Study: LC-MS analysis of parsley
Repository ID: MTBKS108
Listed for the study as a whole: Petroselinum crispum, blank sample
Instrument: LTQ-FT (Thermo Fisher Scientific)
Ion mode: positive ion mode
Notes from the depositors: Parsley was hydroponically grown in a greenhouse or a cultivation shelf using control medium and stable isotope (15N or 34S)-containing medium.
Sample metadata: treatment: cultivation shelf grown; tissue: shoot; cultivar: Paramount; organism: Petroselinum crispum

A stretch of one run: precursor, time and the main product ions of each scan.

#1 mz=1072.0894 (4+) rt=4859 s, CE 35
strong (>30%): 778.7132 1027.0460 1053.7546 1234.7830
medium (5-30%): 700.7518 859.6432 900.2195 908.6296 1028.6296 1321.2516

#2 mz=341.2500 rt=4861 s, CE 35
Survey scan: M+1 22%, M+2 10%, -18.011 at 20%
strong (>30%): 323.2597
weak (<5%): 135.0343 247.2898

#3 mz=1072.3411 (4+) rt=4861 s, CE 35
strong (>30%): 769.5149 908.6594 1234.9659 1292.6753
medium (5-30%): 409.3205 1236.1750 1321.4852 1661.2657 1816.4299 1961.2225

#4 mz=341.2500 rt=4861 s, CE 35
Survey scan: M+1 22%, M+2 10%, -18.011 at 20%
strong (>30%): 325.2996
medium (5-30%): 307.2325
weak (<5%): 247.3033

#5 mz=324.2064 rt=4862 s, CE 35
strong (>30%): 268.1721
medium (5-30%): 212.0900

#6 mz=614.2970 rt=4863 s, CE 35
strong (>30%): 546.8470 568.3621 595.7394 596.3808
medium (5-30%): 403.6799 554.2441 565.0872 567.3632 570.5202 582.8325

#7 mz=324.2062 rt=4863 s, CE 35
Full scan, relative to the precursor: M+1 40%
strong (>30%): 268.1525
weak (<5%): 212.1031

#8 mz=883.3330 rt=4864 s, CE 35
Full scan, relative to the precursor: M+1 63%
strong (>30%): 271.1324 519.0695
medium (5-30%): 432.9560 475.2776 797.1395 865.4010
weak (<5%): 635.1735 839.2549 860.8094 864.6429

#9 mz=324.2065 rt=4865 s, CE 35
strong (>30%): 268.1662
weak (<5%): 212.0614

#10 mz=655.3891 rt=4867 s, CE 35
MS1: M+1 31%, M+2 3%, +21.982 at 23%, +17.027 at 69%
strong (>30%): 636.5685 637.4676
medium (5-30%): 306.9941 311.1819 369.1411 403.2118 409.4259 475.4778 609.3604 619.3751

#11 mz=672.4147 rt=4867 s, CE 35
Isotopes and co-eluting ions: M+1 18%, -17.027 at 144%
strong (>30%): 654.2651
medium (5-30%): 260.2051 293.0512 323.2988 406.4373 415.2054 574.6595 587.2975 628.7093 663.3256

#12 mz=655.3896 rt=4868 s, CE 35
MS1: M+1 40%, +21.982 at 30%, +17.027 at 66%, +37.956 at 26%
strong (>30%): 636.4875 637.4423
medium (5-30%): 392.9858 483.3663 498.4516 595.5635 597.9674 612.5246 619.1912 640.5449

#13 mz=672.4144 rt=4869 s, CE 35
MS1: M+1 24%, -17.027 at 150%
strong (>30%): 293.0580 653.5694 654.5164
medium (5-30%): 573.4882 591.6972 611.7913 613.5672 639.6782 648.8116 663.3082

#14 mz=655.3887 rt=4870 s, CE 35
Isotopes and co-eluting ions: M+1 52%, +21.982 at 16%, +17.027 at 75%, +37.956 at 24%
strong (>30%): 636.6030 637.4255
medium (5-30%): 442.2861 481.2145 540.4679 555.7098 568.1467 611.4963 623.3942 638.2553

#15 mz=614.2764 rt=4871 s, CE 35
strong (>30%): 595.4335 596.5036
medium (5-30%): 385.4006 387.2570 529.3115 553.2836 555.4401 579.2825 581.3795 582.2368

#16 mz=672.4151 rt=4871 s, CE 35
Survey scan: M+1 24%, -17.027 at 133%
strong (>30%): 305.2250 461.9789 479.4529 581.7025 600.3035 610.4814 626.3041 653.4088 654.1643 655.3161

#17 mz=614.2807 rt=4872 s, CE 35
strong (>30%): 578.1848 581.4903 585.7874 595.6048 596.5474
medium (5-30%): 533.2421 553.1948 567.6807 582.5537 597.6176

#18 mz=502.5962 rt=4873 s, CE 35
strong (>30%): 443.4019 444.4166 484.2682
medium (5-30%): 191.1606 437.1131 456.4977 459.4623 467.3466 478.9959 485.3394

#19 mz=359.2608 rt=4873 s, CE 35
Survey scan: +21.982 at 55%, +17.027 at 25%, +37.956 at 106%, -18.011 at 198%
strong (>30%): 341.3107
medium (5-30%): 251.2962 265.3315 323.1575
weak (<5%): 202.1779

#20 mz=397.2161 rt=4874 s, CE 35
strong (>30%): 379.3573
medium (5-30%): 269.1965 297.0189 309.2204 351.2445 353.4353 361.1146 378.2502
weak (<5%): 315.1700 388.3014

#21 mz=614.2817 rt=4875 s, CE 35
strong (>30%): 369.0384 479.2133 553.3727 554.6888 579.3787 581.4454 582.8548 595.5720 596.5264 605.1939

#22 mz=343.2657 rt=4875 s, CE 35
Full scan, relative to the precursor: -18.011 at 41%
strong (>30%): 325.2760
medium (5-30%): 307.2837

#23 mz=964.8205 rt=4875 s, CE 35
strong (>30%): 570.7132 671.3902 748.6152 871.0842 877.0396 921.5605 946.4733 947.5970
medium (5-30%): 763.7695 806.0653

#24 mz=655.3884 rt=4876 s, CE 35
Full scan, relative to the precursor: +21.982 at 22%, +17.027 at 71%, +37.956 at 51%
strong (>30%): 515.3762 638.4857
medium (5-30%): 304.3650 335.4068 613.4698 637.4698 639.2770
weak (<5%): 585.6780 594.3094 629.5341

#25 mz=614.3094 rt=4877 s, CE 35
strong (>30%): 577.4489 582.2361 595.3235 596.5638
medium (5-30%): 540.3594 553.6597 557.7725 571.4633 604.8503 606.4694

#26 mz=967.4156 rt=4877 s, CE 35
strong (>30%): 829.2805 948.7282
medium (5-30%): 357.0903 547.4680 553.4155 765.4827 819.5361 860.7248 909.5137 949.6879

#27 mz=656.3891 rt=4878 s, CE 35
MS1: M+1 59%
strong (>30%): 515.4103 638.5258
medium (5-30%): 335.2272 612.8294 613.5479 637.5941 639.1281
weak (<5%): 429.2730 467.4248 574.8725

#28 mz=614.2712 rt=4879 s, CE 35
strong (>30%): 581.3586 595.4323 596.3978
medium (5-30%): 336.2634 383.4522 486.3881 540.3798 553.3302 578.3810 582.3592

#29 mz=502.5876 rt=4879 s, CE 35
strong (>30%): 443.2998 444.3716
medium (5-30%): 162.9040 181.0465 456.2782 471.3405 474.0829 479.3938 483.9785 485.1873

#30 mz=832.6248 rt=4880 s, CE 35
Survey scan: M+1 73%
strong (>30%): 496.5132
medium (5-30%): 419.4615

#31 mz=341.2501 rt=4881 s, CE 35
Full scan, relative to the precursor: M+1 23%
strong (>30%): 323.2659
weak (<5%): 135.1435 247.2893

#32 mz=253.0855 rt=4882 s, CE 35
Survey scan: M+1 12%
strong (>30%): 151.0274 235.1855
medium (5-30%): 129.0640 152.0691 193.1028 197.0406 207.1555 211.0381 225.2283 238.0796

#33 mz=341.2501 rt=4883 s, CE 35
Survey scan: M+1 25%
strong (>30%): 323.2482
weak (<5%): 135.0836 305.2256

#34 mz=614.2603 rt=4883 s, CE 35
strong (>30%): 553.3849 581.4621 595.4999 596.3952
medium (5-30%): 441.1006 503.2997 541.3786 569.0295 582.5584 604.4828

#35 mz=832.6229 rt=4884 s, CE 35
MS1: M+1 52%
strong (>30%): 496.4640
medium (5-30%): 419.4833

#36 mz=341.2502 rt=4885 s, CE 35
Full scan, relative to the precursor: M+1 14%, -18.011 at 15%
strong (>30%): 323.2704
weak (<5%): 247.2360 305.3592

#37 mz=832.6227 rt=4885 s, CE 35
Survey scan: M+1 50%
strong (>30%): 496.5245
medium (5-30%): 419.3729

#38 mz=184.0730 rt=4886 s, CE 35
strong (>30%): 85.9707
medium (5-30%): 60.0190 124.9352 165.9494

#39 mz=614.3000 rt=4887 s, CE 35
strong (>30%): 577.7726 581.4022 595.4013 596.4214
medium (5-30%): 347.4043 471.0259 551.3300 553.2341 555.7534 567.6105

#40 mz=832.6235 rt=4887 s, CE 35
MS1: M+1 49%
strong (>30%): 496.4388 497.4877
medium (5-30%): 419.4509

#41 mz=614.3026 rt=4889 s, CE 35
strong (>30%): 581.3144 582.9782 595.5969 596.5082
medium (5-30%): 287.2212 521.5308 551.3908 552.6974 577.5180 579.3268

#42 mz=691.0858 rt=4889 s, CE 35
strong (>30%): 654.7959 672.4095 673.4684
medium (5-30%): 420.2132 429.1957 433.3699 452.3963 520.5710 541.6751 549.6358

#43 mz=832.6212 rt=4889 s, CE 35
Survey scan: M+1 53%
strong (>30%): 496.4304 497.5233
medium (5-30%): 419.3915

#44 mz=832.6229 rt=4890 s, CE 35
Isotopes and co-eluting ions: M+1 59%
strong (>30%): 496.4688
medium (5-30%): 419.3661 497.5358

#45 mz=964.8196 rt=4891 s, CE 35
strong (>30%): 712.1555 802.2496 946.6097
medium (5-30%): 581.0185 618.8972 638.8770 759.4720 844.4850 863.7734 915.2875

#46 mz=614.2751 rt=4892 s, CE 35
strong (>30%): 595.3997
medium (5-30%): 369.3819 445.1180 512.3028 553.3550 567.9209 577.8914 581.6738 582.3643 596.4569

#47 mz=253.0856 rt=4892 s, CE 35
strong (>30%): 151.0480 235.1589
medium (5-30%): 129.0479 169.0415 193.0594 194.1102 197.0375 217.0528 225.1684 238.2350

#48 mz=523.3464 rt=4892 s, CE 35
strong (>30%): 184.0423 185.0902 186.1084 504.4742 505.5319
medium (5-30%): 187.0420 465.3616 491.1442 503.8445
weak (<5%): 461.3203

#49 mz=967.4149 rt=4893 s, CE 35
strong (>30%): 617.3426 635.4577 948.5881 949.6748
medium (5-30%): 464.3732 577.5270 804.5216 832.6665 917.8488 930.7884

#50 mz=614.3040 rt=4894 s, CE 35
strong (>30%): 581.3657 595.5613 596.4526
medium (5-30%): 393.3548 485.4256 555.6144 571.0367 583.5938 597.4979 604.8008

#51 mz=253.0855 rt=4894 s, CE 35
strong (>30%): 151.0493 235.1501
medium (5-30%): 128.8993 179.0110 193.0550 194.0677 197.0602 211.0115 225.2113 238.1191

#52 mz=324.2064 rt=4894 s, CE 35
strong (>30%): 268.1726
weak (<5%): 212.0120

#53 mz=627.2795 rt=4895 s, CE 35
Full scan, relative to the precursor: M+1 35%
strong (>30%): 567.3576
medium (5-30%): 507.3314 568.3693 609.4648
weak (<5%): 549.5150 595.4280 608.7440

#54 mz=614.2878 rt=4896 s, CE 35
strong (>30%): 578.0576 595.4347 596.4550
medium (5-30%): 346.1829 357.1760 516.2943 522.6969 553.3708 567.4185 597.3884

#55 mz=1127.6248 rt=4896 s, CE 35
strong (>30%): 1065.8091 1107.7866
medium (5-30%): 407.2642 735.6419 790.4900 802.5768 898.4137 904.5576 1109.9521 1112.2250

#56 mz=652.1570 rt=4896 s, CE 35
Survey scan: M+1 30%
strong (>30%): 271.0897 519.1758
medium (5-30%): 272.1770 433.0615 520.2476 565.1221
weak (<5%): 475.2352 633.5390

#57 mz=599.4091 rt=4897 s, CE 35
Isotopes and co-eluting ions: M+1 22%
strong (>30%): 262.0164
medium (5-30%): 184.9115 244.0483 263.0742 507.4083 515.3726 581.4966
weak (<5%): 221.1613 580.6995

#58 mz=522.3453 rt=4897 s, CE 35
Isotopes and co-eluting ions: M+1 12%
strong (>30%): 184.0176 503.3997 504.4713
medium (5-30%): 185.0499 186.1128

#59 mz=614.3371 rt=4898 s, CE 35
strong (>30%): 595.4299 596.3357
medium (5-30%): 419.1278 497.4163 521.4434 553.4479 568.7327 570.5699 581.4371 586.3433

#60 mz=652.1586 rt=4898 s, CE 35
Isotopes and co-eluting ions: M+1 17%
strong (>30%): 271.0937 519.1400
medium (5-30%): 272.0660 520.2277 565.1002 633.4197
weak (<5%): 433.1448 475.1148

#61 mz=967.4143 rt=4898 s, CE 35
strong (>30%): 832.6448 936.2480 948.6898 949.4016
medium (5-30%): 630.5257 698.8068 804.2310 922.1117 930.6068 950.9604

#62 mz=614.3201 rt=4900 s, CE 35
strong (>30%): 578.2863 581.4024 595.5797 596.5168
medium (5-30%): 463.3433 479.2751 567.6606 570.4058 593.0612 604.7846

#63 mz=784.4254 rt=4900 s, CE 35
strong (>30%): 622.5378
medium (5-30%): 604.4064
weak (<5%): 766.4951

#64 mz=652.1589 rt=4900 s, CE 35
strong (>30%): 271.0760 519.1531
medium (5-30%): 272.0394 433.1212 520.1636 565.1562
weak (<5%): 633.4896

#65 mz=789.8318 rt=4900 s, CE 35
strong (>30%): 481.2078 771.5992
medium (5-30%): 437.7083 549.4490 573.3114 599.4245 648.6000 729.2308 733.2856 772.4501

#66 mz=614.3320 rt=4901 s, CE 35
strong (>30%): 581.7677 585.2694 595.0627 595.7413 596.5026
medium (5-30%): 432.4817 436.9866 522.8832 539.5031 577.4811

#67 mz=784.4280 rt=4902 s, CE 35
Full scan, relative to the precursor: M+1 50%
strong (>30%): 622.5319
medium (5-30%): 604.4248
weak (<5%): 621.9047 766.5848

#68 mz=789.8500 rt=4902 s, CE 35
strong (>30%): 433.0850 481.2753 757.5400 761.6752 771.3682
medium (5-30%): 503.3837 523.3142 549.4879 706.2137 729.4479

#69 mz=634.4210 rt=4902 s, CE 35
strong (>30%): 615.5363 616.6686
medium (5-30%): 233.0299 251.1756 463.4537 490.2321 519.4513 563.1128 598.5756 600.5389

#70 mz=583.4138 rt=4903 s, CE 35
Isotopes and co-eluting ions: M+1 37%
strong (>30%): 491.4220
medium (5-30%): 221.1651 377.4081 425.4836 564.5979 565.5095
weak (<5%): 209.1505 364.3692 399.3260 477.5281

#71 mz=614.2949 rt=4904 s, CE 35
strong (>30%): 595.5637 596.4543
medium (5-30%): 555.2100 568.4745 569.5665 570.6419 578.6995 581.6677 597.3362 604.6445

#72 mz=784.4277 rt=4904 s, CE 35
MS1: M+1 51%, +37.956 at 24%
strong (>30%): 622.4257
medium (5-30%): 604.4462
weak (<5%): 766.4042

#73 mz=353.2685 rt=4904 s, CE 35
strong (>30%): 243.2595 261.2755 335.2810
medium (5-30%): 163.1439 173.0678 263.2581 279.2371 317.2557 334.2986 336.3358

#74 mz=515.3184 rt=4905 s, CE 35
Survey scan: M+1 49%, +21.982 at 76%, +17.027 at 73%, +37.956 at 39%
strong (>30%): 351.3532 483.3264 496.5711 497.3459
medium (5-30%): 191.1037 205.1697 376.8902 381.0872 505.6164 506.2302

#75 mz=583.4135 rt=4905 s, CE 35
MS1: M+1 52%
strong (>30%): 491.4245
medium (5-30%): 221.1426 425.3660 477.4770 565.6306
weak (<5%): 364.2920 377.2296 385.3882 399.3215 564.8795

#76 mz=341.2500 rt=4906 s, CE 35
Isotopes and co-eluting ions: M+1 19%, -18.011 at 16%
strong (>30%): 323.2567
medium (5-30%): 247.2187
weak (<5%): 121.0507 135.0180

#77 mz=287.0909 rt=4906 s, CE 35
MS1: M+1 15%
strong (>30%): 202.9203
weak (<5%): 201.0098

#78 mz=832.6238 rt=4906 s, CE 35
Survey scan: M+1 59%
strong (>30%): 496.4496
medium (5-30%): 419.3771

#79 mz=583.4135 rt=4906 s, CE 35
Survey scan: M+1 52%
strong (>30%): 491.4749 492.4224
medium (5-30%): 221.1588 377.3425 399.3321 425.3571 477.4956 565.5133 566.4514
weak (<5%): 247.1723

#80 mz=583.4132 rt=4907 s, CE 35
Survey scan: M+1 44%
strong (>30%): 491.4433
medium (5-30%): 221.0572 399.3173 425.4291 565.6353
weak (<5%): 209.1414 377.3937 385.4615 477.5029 564.9461

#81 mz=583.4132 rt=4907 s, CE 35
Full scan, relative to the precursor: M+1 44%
strong (>30%): 491.4118 492.4260
medium (5-30%): 221.1618 377.3779 385.4545 399.4264 425.3244 477.3950 565.4480 566.4002

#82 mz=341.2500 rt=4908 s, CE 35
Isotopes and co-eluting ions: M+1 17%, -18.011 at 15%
strong (>30%): 323.2603
medium (5-30%): 247.2803
weak (<5%): 121.0127 135.0491 149.0754

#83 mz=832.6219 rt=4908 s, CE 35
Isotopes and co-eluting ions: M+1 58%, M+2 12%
strong (>30%): 496.4497
medium (5-30%): 419.4014

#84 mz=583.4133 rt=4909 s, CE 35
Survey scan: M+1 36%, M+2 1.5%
strong (>30%): 491.4478 492.4964
medium (5-30%): 221.1190 375.3148 377.3657 399.3841 425.3574 477.3592 565.5264 566.5974

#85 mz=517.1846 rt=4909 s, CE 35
strong (>30%): 291.2376 323.1478
medium (5-30%): 161.0170 498.4732 499.3036

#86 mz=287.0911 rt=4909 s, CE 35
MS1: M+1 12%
strong (>30%): 203.0254
medium (5-30%): 202.2146
weak (<5%): 201.0278

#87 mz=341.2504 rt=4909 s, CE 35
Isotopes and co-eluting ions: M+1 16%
strong (>30%): 323.2621
medium (5-30%): 247.2541
weak (<5%): 135.1382

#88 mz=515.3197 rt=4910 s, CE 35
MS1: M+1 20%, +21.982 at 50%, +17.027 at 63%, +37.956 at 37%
strong (>30%): 205.1507 297.1412 483.3550 497.2971
medium (5-30%): 161.0963 291.1107 322.9617 350.7664 471.2313 479.3470

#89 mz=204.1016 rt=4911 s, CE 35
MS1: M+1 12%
strong (>30%): 189.0292
medium (5-30%): 163.0835 176.1073 188.0743
weak (<5%): 106.9712 135.0472 146.9320 147.9403 174.0847

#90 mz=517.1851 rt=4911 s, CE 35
strong (>30%): 291.1504 323.1845
medium (5-30%): 161.0228 498.3742 499.4744
weak (<5%): 199.2144 329.1673 507.9993

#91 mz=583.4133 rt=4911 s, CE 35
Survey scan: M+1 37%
strong (>30%): 492.4193 493.5025 566.5439
medium (5-30%): 221.1556 222.1912 378.3629 426.4044 478.5066 491.4402 567.6149

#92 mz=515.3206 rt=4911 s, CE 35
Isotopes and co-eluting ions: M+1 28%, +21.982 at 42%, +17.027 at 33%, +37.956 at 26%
strong (>30%): 205.1032 483.3780 497.4174 505.8408
medium (5-30%): 160.9718 291.2606 297.0690 353.0114 469.3132 471.3363

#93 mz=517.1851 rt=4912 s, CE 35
strong (>30%): 291.1143 323.1208
medium (5-30%): 161.0388 498.4849 499.4444
weak (<5%): 329.1257

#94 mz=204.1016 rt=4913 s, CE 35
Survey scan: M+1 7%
strong (>30%): 189.0352
medium (5-30%): 163.0485 173.9641 187.9869
weak (<5%): 106.9829 147.1308 176.0967

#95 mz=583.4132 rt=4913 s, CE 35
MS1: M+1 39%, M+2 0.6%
strong (>30%): 492.4687 493.4908
medium (5-30%): 221.0724 222.1182 378.3367 426.4408 478.3550 548.4064 566.4774 567.5267

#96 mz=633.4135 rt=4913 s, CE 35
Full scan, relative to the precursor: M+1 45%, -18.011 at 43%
strong (>30%): 599.9694 600.6340
medium (5-30%): 221.0748 442.3948 541.3738 597.4944 598.5233 614.8636 615.6220 616.4619

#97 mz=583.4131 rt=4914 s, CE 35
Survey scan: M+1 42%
strong (>30%): 492.4204 493.4673 566.4734
medium (5-30%): 221.1398 222.0950 378.3945 426.3130 478.5511 491.4352 567.4921

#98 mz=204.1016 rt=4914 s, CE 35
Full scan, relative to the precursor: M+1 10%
strong (>30%): 189.0197
medium (5-30%): 163.1015 188.2280
weak (<5%): 106.9794 176.0855

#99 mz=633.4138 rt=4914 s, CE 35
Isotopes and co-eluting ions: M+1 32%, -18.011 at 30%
strong (>30%): 600.5760
medium (5-30%): 221.0544 442.3729 534.4713 573.4744 598.5167 599.7830 614.5407 615.4769 616.5127

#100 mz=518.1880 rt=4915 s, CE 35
strong (>30%): 292.1184 323.0793 324.1784 500.3370
medium (5-30%): 160.9400 184.0948 291.1425 426.2424 499.3350 509.7519
